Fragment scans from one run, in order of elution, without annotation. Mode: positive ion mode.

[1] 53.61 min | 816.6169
mass	184.0086	462.4200	504.4922	552.5228	605.6311	606.8081	617.6611	629.6495	630.6749	631.6747	633.6943	675.6293	718.5716	756.8767	757.6088	758.6795	760.6362	798.7344	799.7781
Intensity	181	19	13	13	1000	10	71	55	82	970	13	151	81	36	251	158	11	53	53

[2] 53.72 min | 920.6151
mass	283.0986	314.0368	489.3380	526.4127	605.7276	613.6281	639.4885	649.5103	661.5735	667.4658	720.7999	749.4487	752.5467	756.6184	780.6519	784.7615	826.8806	833.6057	840.1438	849.6584	860.9521	861.7319	862.6651	885.0527	885.7467	902.1700	902.8027	903.8491
Intensity	193	232	151	148	471	201	394	167	714	187	187	178	166	150	151	148	153	353	167	532	638	396	605	288	194	159	1000	812

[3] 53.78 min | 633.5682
mass	175.1285	176.2269	177.1244	178.1657	189.1465	190.1864	191.1144	192.1887	249.2329	250.1700	267.3159	268.2503	269.2481	273.2796	274.2168	275.2907	291.1925	292.2802	293.2596	341.3148	342.3384	343.3768	347.3421	348.3163	349.3117	559.6489	577.4263	615.7264
Intensity	236	171	290	188	177	148	259	149	178	161	407	421	248	318	377	208	521	855	570	215	369	246	325	1000	768	648	174	639

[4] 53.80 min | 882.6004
mass	95.0846	124.9993	162.8778	174.0809	184.0726	308.0043	360.7101	443.2552	478.3267	497.1910	502.3278	504.3416	535.5477	605.9858	654.5562	743.8070	795.4603	826.6070
Intensity	72	99	42	43	1000	114	51	56	95	55	245	87	52	44	46	54	69	48

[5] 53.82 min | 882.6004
mass	308.1382	478.3850	479.3936	502.4055	503.4922	504.5296	541.6871	576.5816	594.8953	600.4589	601.5942	602.4985	626.4075	627.3690	763.5817	781.5814	784.9162	785.7502	795.6941	800.7083	804.8676	806.7356	822.6633	823.7101	824.9434	847.9713	864.7465	865.6522
Intensity	35	91	36	316	54	220	50	34	46	149	56	83	193	75	45	42	81	44	142	49	39	69	1000	259	47	49	230	56

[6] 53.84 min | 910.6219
mass	281.0103	282.9964	287.0439	288.0916	502.5090	504.4868	505.5727	601.5795	605.6915	625.8134	627.4863	628.4221	629.6573	630.4088	649.6679	650.6244	651.7216	669.6049	716.6153	730.6226	769.7917	828.6962	850.5897	851.6871	852.7958	864.6694	892.6998	893.5862
Intensity	95	472	539	83	210	154	67	56	217	74	184	233	162	96	167	557	1000	57	529	65	56	90	926	114	119	57	279	194

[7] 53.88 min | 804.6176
mass	102.0545	124.9994	146.9814	184.0728	198.0884	265.2513	313.2725	599.5011	605.5481	620.5126	621.4828	649.5178	744.5010	745.4760
Intensity	16	14	81	1000	23	14	15	44	307	13	317	11	21	114

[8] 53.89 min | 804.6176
mass	184.0244	605.6637	621.5905	649.6077	744.6508	745.6116	746.6469
Intensity	42	1000	33	22	44	217	397

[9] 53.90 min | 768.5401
mass	93.0695	95.0850	97.1007	107.0852	109.1008	111.1164	121.1008	123.1165	124.9995	135.1165	137.1321	146.9815	149.1320	184.0728	185.0766	186.0771	225.2208	239.2365	251.2362	265.2518	441.2367	453.2360	467.2515	563.5015	564.5052	585.4839	586.4876	670.4741
Intensity	13	76	23	12	42	16	29	24	54	28	15	1000	13	813	46	13	12	14	20	14	14	34	23	261	53	151	31	16

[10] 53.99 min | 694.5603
mass	98.9836	104.1065	124.9995	184.0728	185.0764	186.0772
Intensity	10	17	71	1000	257	103

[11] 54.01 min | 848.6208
mass	91.0449	120.9657	124.0365	184.0726	185.0769	186.0793	198.0891	207.9962	222.0130	273.9974	276.8000	284.3300	320.2504	331.3300	333.2811	341.3036	395.3117	463.2228	477.2992	508.1627	600.9976	627.5326	649.5145	665.4344	667.5236	724.7880	739.3150	747.4872
Intensity	18	188	152	424	47	22	32	28	1000	19	18	18	19	17	19	140	21	41	18	18	19	186	695	94	34	20	19	144

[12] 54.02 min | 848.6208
mass	184.0767	221.9447	464.3445	490.3875	563.5476	564.4336	565.4877	566.2698	577.4473	605.5573	627.5462	641.7070	649.6502	663.5427	665.5047	706.2263	707.6572	747.5417	748.6082	750.6750	780.6354	786.8543	788.6515	789.6335	790.6163	805.6397	830.6793	831.6616
Intensity	43	196	23	39	50	63	26	57	18	59	98	18	300	100	81	25	19	1000	53	27	22	27	52	64	358	21	71	30

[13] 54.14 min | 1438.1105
mass	690.6791	691.8044	692.6464	693.5635	706.6628	746.6468	747.6484	748.7203	760.6648	761.6930	777.8020	831.7904	870.7142	875.6780	929.6543	1378.4161	1379.1488
Intensity	58	90	1000	14	127	789	85	22	163	16	14	15	16	37	117	15	44

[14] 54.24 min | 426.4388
mass	102.1232	111.0892	137.0715	170.2054	177.2149	181.0673	195.1147	199.1495	201.1895	226.2779	235.1941	243.2042	245.2970	252.1345	254.3147	259.2639	297.3281	298.3205	300.3626	338.4067	340.1347	351.1617	367.4284	368.4108	384.4205	391.3735	396.8159	407.7821
Intensity	129	170	447	640	188	135	155	170	196	206	144	164	147	168	299	1000	190	190	267	702	138	290	157	336	277	518	752	281

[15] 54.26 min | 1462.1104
mass	716.6807	730.6964	746.6752	760.7089	801.8306	831.8431	899.8116	929.7754	1403.2059
Intensity	947	117	1000	146	10	13	50	71	59

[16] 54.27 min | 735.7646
mass	124.9995	184.0727	185.0763	186.0773	368.3873
Intensity	14	597	104	36	1000

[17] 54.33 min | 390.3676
mass	292.2989	330.9587	390.3697
Intensity	103	6	1000

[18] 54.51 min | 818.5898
mass	183.9968	184.9588	185.9757	506.5032	507.4643	508.4443	550.3641	551.4047	552.4102	607.6422	611.6607	632.6308	633.6981	635.6212	677.7291	720.6119	731.5718	758.6173	759.6526	800.7111
Intensity	1000	227	79	11	21	14	40	69	83	18	12	13	105	29	15	20	15	37	257	39

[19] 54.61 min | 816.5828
mass	183.9601	506.4371	550.3485	605.6489	631.5958	632.5872	675.6107	718.6057	755.5939	756.5731	757.5476	773.6705
Intensity	1000	36	161	39	709	15	29	15	31	340	572	15

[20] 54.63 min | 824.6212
mass	90.1052	120.9647	124.9998	184.0727	185.0765	186.0771	207.0503	209.9626	213.9065	218.8417	222.0121	226.9405	230.8596	316.2018	411.7082	603.5203	616.8861	639.1602
Intensity	17	25	23	1000	185	50	18	21	23	18	119	22	22	19	19	37	24	19

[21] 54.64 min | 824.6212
mass	184.0620	185.0130	185.9866	222.0137	388.4611	389.3607	437.2036	461.2772	464.5295	466.4432	491.4759	520.2871	625.6056	639.6468	641.6896	683.6398	691.1303	723.6693	726.8583	728.0881	739.8574	740.7454	742.5646	764.6049	765.5897	766.6318	806.6139	807.7523
Intensity	132	21	29	41	41	31	23	18	26	33	16	17	343	1000	33	104	18	66	26	19	19	26	339	51	237	561	107	34

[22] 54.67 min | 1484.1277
mass	526.4891	692.6891	716.6854	717.9031	718.7203	719.7092	731.7539	732.7416	766.6926	767.6938	768.6921	780.6799	781.6526	792.6547	803.7332	901.7686	949.7306	1425.1228
Intensity	10	11	47	103	1000	18	12	110	731	95	53	135	15	17	11	40	88	54

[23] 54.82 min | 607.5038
mass	135.0223	149.1069	159.1332	171.1380	173.1482	185.1163	197.1088	199.1264	213.1007	221.2188	225.1691	227.1032	239.1561	261.2105	265.2323	266.2509	267.2293	277.2450	279.2741	291.2188	293.3417	309.2636	322.2773	495.3069	533.5525	551.3917	571.5770	589.6200
Intensity	30	22	20	20	20	19	24	22	24	20	33	19	20	51	75	35	38	39	1000	29	30	60	20	19	26	229	18	142

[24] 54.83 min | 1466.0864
mass	718.7062	719.6741	720.5800	721.7681	731.5763	732.5145	733.7238	734.7057	735.7712	740.7855	741.5981	746.6708	747.7386	748.6101	749.7249	760.6345	761.8241	918.7626	919.7106	956.7506	981.3345	1108.3971	1109.9803	1111.3552	1321.7916	1407.1720	1408.0828	1449.1365
Intensity	476	1000	604	307	175	199	260	287	238	47	56	387	924	370	268	147	183	158	94	83	84	123	139	81	98	136	105	71

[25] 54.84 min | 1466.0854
mass	693.7086	718.6156	719.6747	720.6896	722.7878	731.8810	732.7407	733.7755	734.7644	735.7088	746.6674	747.7713	748.6805	749.6985	760.8274	761.7919	762.8514	773.6998	774.6521	792.5189	805.8606	901.8457	903.7711	918.8604	930.2350	930.8872	931.7263	1407.1962
Intensity	88	607	1000	613	30	142	170	60	102	74	437	856	504	48	96	148	102	30	40	57	30	58	65	68	86	82	42	56

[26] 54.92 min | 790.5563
mass	124.9995	146.9814	184.0727	550.3274	605.5488	606.4933	607.4977	730.4845	731.4898	790.5630
Intensity	17	38	1000	14	142	19	33	46	102	35

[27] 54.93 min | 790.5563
mass	184.0259	605.6288	606.3188	729.7699	730.6174	731.5682
Intensity	77	1000	30	31	264	130

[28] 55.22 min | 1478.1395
mass	716.6307	717.8563	718.6681	732.6100	734.6528	735.7102	743.6952	744.6844	748.6410	758.6895	760.6558	761.6567	762.7119	774.6705	803.7065	845.7229	901.7203	917.6375	943.6876	1419.1569
Intensity	16	62	1000	120	80	14	12	132	14	14	726	35	20	156	13	11	29	16	102	50

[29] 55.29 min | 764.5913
mass	124.9994	146.9813	184.0727	185.0764	186.0771	187.0804	188.0811	705.4879
Intensity	36	15	1000	422	444	96	15	12

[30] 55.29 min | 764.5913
mass	184.0286	185.0323	186.0209	187.0175	188.0474	581.6262	705.5932
Intensity	1000	472	486	125	25	12	356

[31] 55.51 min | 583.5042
mass	130.9895	135.0143	149.0857	157.0381	171.1413	175.0606	187.1585	199.0864	201.0891	203.1542	213.1565	257.1585	261.2550	267.1865	269.1843	271.2746	277.2334	279.2257	285.2173	287.3456	297.2476	305.2943	425.5073	491.5169	509.6100	527.4612	547.5618	565.5476
Intensity	28	35	27	26	28	27	28	27	51	88	32	33	47	45	198	48	67	1000	152	67	39	34	55	147	61	28	49	279

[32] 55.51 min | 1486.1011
mass	599.8033	718.6750	719.7745	720.4492	728.9104	744.7047	745.8794	758.6599	763.6111	782.5958	902.8977	927.6495	952.6210	1003.7294	1186.1213	1187.0740	1203.6412
Intensity	112	260	107	130	816	1000	39	283	171	234	163	317	303	106	179	86	69

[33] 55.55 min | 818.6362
mass	183.9684	506.3947	552.3727	633.6310	635.6948	677.5601	758.5746	759.5648	760.6008	800.8359	818.6474
Intensity	1000	13	76	71	24	67	33	276	306	11	15

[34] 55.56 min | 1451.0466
mass	361.3054	362.2781	363.3298	364.2507	365.2271	366.2408	484.3746	583.6560	584.6040	585.5808	586.6342	690.5740	691.6364	706.7322	707.5887	708.6870	724.5457	725.5792	726.5952	727.6440	760.6400	761.7279	774.6344	946.8639	947.8835	948.8524	949.8690	1310.0262
Intensity	74	77	44	293	314	78	17	36	81	103	17	92	58	41	39	34	431	1000	988	375	114	36	14	49	138	249	134	32

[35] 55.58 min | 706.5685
mass	183.9836	266.2226	267.1161	268.2476	402.3785	420.3046	552.5815	663.5088	706.5595
Intensity	890	1000	15	57	12	59	16	32	987

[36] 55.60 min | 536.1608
mass	147.0652	149.0444	167.0548	207.0314	221.0838	223.0630	225.0424	239.0945	281.0500	297.0817	299.0605	326.9645	341.0167	344.9750	355.0684	359.0272	415.0353	503.1051
Intensity	204	354	24	17	132	89	22	27	1000	15	474	136	155	110	27	70	441	24

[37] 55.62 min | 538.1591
mass	147.0651	149.0444	149.0615	150.0433	151.0410	221.0838	223.0757	225.0571	281.0500	282.0507	283.0472	299.0604	300.0610	301.0581	326.9635	327.9645	328.9621	341.0168	342.0171	343.0145	344.9739	345.9761	346.9726	359.0283	361.0252	415.0336	416.0356	417.0330
Intensity	337	567	102	69	162	154	99	64	909	415	1000	393	208	469	88	70	224	82	62	211	67	54	161	44	99	107	111	651

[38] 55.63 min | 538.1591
mass	281.0954	282.1069	283.0853	299.0832	300.1355	301.1100	504.4274	505.2106	520.3571	521.2124	521.8557
Intensity	107	60	149	20	12	23	40	459	99	1000	32

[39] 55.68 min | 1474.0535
mass	361.4159	362.2548	364.3323	365.1464	387.3450	390.2563	583.5779	584.5463	610.3119	708.1124	715.6616	724.5763	725.6600	730.6658	731.8180	732.7125	744.7844	745.6279	750.7214	751.7253	768.4883	769.2103	892.5779	947.9137	972.7946	973.9391	1146.6305	1189.9304
Intensity	125	243	1000	116	232	69	91	180	361	130	142	531	417	349	333	185	622	346	809	345	60	56	89	75	157	269	80	84

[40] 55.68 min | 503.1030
mass	147.0652	149.0444	167.0547	207.0317	221.0837	225.0427	239.0943	264.2673	281.0500	283.0296	299.0605	324.9857	326.9645	341.0167	344.9750	359.0272	399.0031	415.0353
Intensity	482	841	60	14	267	16	57	14	1000	11	435	28	405	220	315	101	27	245

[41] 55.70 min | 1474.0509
mass	361.2885	364.3077	387.3882	490.5526	583.5616	609.6144	612.7709	723.3424	724.6200	730.6920	732.7711	742.6463	744.7650	750.6534	751.5898	756.5890	761.1675	767.7569	768.9022	770.5854	782.6383	784.8099	841.4839	927.9271	946.9868	972.9502	973.6537	1430.1213
Intensity	70	414	163	17	59	191	22	37	542	74	32	18	203	1000	40	52	18	19	26	20	38	29	23	21	198	335	29	27

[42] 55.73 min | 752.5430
mass	266.2766	361.3940	362.3285	364.3412	365.3262	366.3149	387.3724	388.3552	389.3567	390.3407	391.3199	392.3429	572.6607	590.6486	611.5811	693.5965	733.6774	734.6770
Intensity	42	69	148	728	1000	494	253	522	374	368	565	309	51	18	20	222	45	655

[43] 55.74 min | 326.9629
mass	73.0715	175.0199	203.1785	221.1453	227.0659	251.0439	266.9916	268.2724	270.2074	299.1217	308.1786	309.3121
Intensity	52	293	42	179	60	1000	812	248	91	542	350	482

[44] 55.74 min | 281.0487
mass	95.0579	99.9360	109.0424	123.1058	135.0232	137.1193	142.1277	149.1153	153.0920	156.1192	171.1590	175.1590	179.1193	184.1469	185.0863	196.1487	198.1540	199.2549	210.2114	221.2667	225.2327	245.2122	246.2148	263.2118	264.2105	265.0871	267.1008	269.1895
Intensity	32	20	27	26	62	19	26	32	46	30	24	25	41	39	18	59	32	20	17	32	21	403	265	1000	544	71	33	18

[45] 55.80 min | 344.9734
mass	161.0957	163.2034	173.0814	177.2267	207.2261	209.1159	253.2366	263.2784	271.1412	285.2619	287.3003	291.1483	328.3386	330.0535	343.2025
Intensity	273	776	482	299	1000	509	393	944	370	739	128	728	561	297	613

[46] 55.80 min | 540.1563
mass	147.0652	149.0444	149.0615	150.0430	151.0410	221.0839	223.0787	225.0607	281.0498	282.0504	283.0472	284.0479	285.0443	299.0598	300.0615	301.0577	302.0583	303.0551	328.9624	330.9584	343.0151	344.0145	345.0118	346.9734	348.9706	417.0329	418.0328	419.0310
Intensity	252	435	176	103	283	80	108	76	338	286	1000	343	444	128	122	484	179	204	103	109	122	71	119	71	82	247	183	691

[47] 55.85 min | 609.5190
mass	135.1018	159.0978	171.0741	173.1669	175.1112	183.0634	185.0805	199.1628	201.0956	203.0852	213.1407	261.3141	267.1665	269.1924	277.2351	279.2763	285.3226	287.2564	293.3514	305.3241	311.3598	313.2765	329.3496	355.2511	517.5472	535.5841	573.6208	591.5718
Intensity	36	40	49	43	37	42	44	47	52	35	36	38	39	90	53	1000	79	88	36	336	79	36	39	41	76	63	53	431

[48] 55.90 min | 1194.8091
mass	563.3015	619.3765	675.4397	727.2438	728.5035	729.3663	731.5120	784.5276	785.3911	786.1541	787.5027	838.9146	839.7395	840.7644	841.4329	842.1964	843.6110	879.6203	894.7790	896.5710	897.5053	898.7639	899.6400	935.5732	952.3787	953.4691
Intensity	188	261	513	19	109	728	777	288	1000	54	153	24	61	336	967	71	129	10	12	212	578	15	142	11	29	200

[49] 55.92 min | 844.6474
mass	97.1011	99.0732	101.1038	103.9380	110.0914	134.1670	146.9814	184.0727	219.1734	220.1773	231.0149	328.0237	409.3268	417.1928	426.4139	443.9347	581.9662	585.9023	639.5592	655.0333	661.5471	673.7592	762.1840	784.5327	785.5344
Intensity	17	13	15	18	16	14	117	1000	127	68	14	15	16	13	17	13	15	14	38	15	102	16	15	33	117

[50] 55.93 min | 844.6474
mass	184.0719	219.2337	220.1833	625.6354	626.4765	659.6875	660.5453	661.7011	783.9586	784.6512	785.6746	786.7195	809.6865	826.7869
Intensity	92	22	11	17	26	102	13	57	23	173	1000	584	13	47

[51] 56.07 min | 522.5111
mass	95.0849	121.1008	252.2679	253.2711	254.2744	256.2632	257.2665	264.2679	265.2711	266.2744	282.2781	283.2816	284.2848	492.5019	503.4988	504.5034	522.5135
Intensity	13	15	78	122	45	22	31	561	1000	467	153	257	106	12	23	47	71

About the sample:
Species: Homo sapiens
Acquired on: LTQ Orbitrap Velos
Run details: time: 24 hours; treatment: icMERS-CoV infection; material: Calu-3 2B4 cells; method: lipidomics, positive mode
Title: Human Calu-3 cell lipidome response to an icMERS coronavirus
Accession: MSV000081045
